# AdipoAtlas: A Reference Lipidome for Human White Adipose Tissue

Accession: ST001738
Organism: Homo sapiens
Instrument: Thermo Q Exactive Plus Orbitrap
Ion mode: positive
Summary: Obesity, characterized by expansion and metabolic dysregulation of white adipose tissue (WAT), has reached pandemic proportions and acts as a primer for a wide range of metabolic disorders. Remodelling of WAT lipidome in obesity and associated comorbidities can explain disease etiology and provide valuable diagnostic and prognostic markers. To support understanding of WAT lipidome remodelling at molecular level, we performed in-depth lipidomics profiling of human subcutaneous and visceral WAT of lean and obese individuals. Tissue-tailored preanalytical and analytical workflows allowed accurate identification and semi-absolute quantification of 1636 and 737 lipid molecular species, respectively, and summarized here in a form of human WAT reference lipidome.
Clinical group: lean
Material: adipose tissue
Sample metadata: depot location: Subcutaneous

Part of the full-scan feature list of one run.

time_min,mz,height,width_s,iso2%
10.72,158.012,1.6e6,5,-
10.72,716.434,1.4e6,47,-
10.73,551.820,3.5e5,44,-
10.74,159.970,1.6e6,6,-
10.74,212.074,1.5e6,6,-
10.74,483.969,1.0e6,43,-
10.75,211.012,1.6e6,4,-
10.75,223.096,2.7e5,36,-
10.76,199.189,9.8e5,9,-
10.76,454.284,3.8e5,18,-
10.77,175.985,1.2e6,11,-
10.77,682.429,4.3e5,33,-
10.79,483.634,1.4e6,45,-
10.80,180.978,7.8e5,6,-
10.80,258.170,5.7e5,8,-
10.83,199.039,9.4e5,7,-
10.84,158.154,5.8e5,19,-
10.88,211.012,1.7e6,10,-
10.89,199.189,9.6e5,4,-
10.91,214.085,7.0e5,10,-
10.91,666.390,3.5e5,7,-
10.91,333.699,3.4e5,6,-
10.92,342.212,9.3e5,7,-
10.92,193.986,5.5e5,106,-
10.93,199.189,9.6e5,12,-
10.94,379.991,3.1e5,78,-
10.95,212.074,1.5e6,17,-
10.96,175.985,1.2e6,7,-
10.96,229.155,3.4e5,9,-
10.97,193.986,5.9e5,6,-
10.98,199.039,9.6e5,16,-
10.98,171.149,5.3e5,30,-
11.00,384.223,1.1e6,8,-
11.01,180.978,7.2e5,5,-
11.02,694.923,8.5e5,25,-
11.02,397.017,2.5e5,68,-
11.03,384.724,4.6e5,7,-
11.04,159.970,1.7e6,21,-
11.04,468.959,6.0e5,23,-
11.04,739.451,3.6e5,27,-
11.04,704.442,4.2e5,30,-
11.05,211.012,1.8e6,11,-
11.09,194.118,9.4e5,9,-
11.10,694.421,1.3e6,23,-
11.10,738.949,7.5e5,44,-
11.10,315.964,3.4e5,194,-
11.11,498.310,1.4e6,42,-
11.11,469.294,3.9e5,20,-
11.11,212.074,1.5e6,7,-
11.13,738.447,9.6e5,46,-
11.15,159.970,1.6e6,3,-
11.15,199.189,9.0e5,3,-
11.15,214.085,8.2e5,10,-
11.15,207.142,5.7e5,7,-
11.15,160.023,2.6e5,87,-
11.16,194.118,2.2e6,8,-
11.16,158.012,1.6e6,31,-
11.16,175.985,1.2e6,4,-
11.17,573.833,2.9e5,39,-
11.17,214.085,6.5e5,5,-
11.17,498.979,5.2e5,44,-
11.17,202.995,3.2e5,2,-
11.18,199.157,3.5e5,11,-
11.20,393.228,3.2e5,35,-
11.21,212.074,1.6e6,7,-
11.21,199.039,9.9e5,4,-
11.21,324.207,3.3e5,501,-
11.22,165.051,2.6e6,87,-
11.22,211.012,2.0e6,6,-
11.22,297.991,4.0e5,184,-
11.23,193.986,6.4e5,13,-
11.24,199.189,9.3e5,6,-
11.24,158.154,5.8e5,29,-
11.25,199.039,8.3e5,3,-
11.25,167.048,3.7e5,223,-
11.27,726.454,2.9e5,29,-
11.28,233.915,7.3e5,147,-
11.28,171.149,5.4e5,8,-
11.28,202.995,2.9e5,3,-
11.29,364.225,1.0e6,7,-
11.30,193.002,3.7e5,47,-
11.31,175.985,1.2e6,3,-
11.31,199.039,8.7e5,5,-
11.31,364.727,3.4e5,7,-
11.32,211.012,2.1e6,6,-
11.33,333.940,3.4e5,62,-
11.35,158.012,1.5e6,7,-
11.36,193.986,6.7e5,6,-
11.36,194.118,6.1e5,9,-
11.36,218.975,2.4e5,50,-
11.37,166.052,3.5e5,2,-
11.38,159.970,1.7e6,3,-
11.38,212.074,1.5e6,15,-
11.38,406.236,9.1e5,8,-
11.38,484.303,2.9e5,17,-
11.39,527.661,6.8e5,27,-
11.39,171.149,4.7e5,6,-
11.40,210.028,4.4e5,90,-
11.41,211.012,2.0e6,2,-
11.42,256.964,2.5e5,187,-
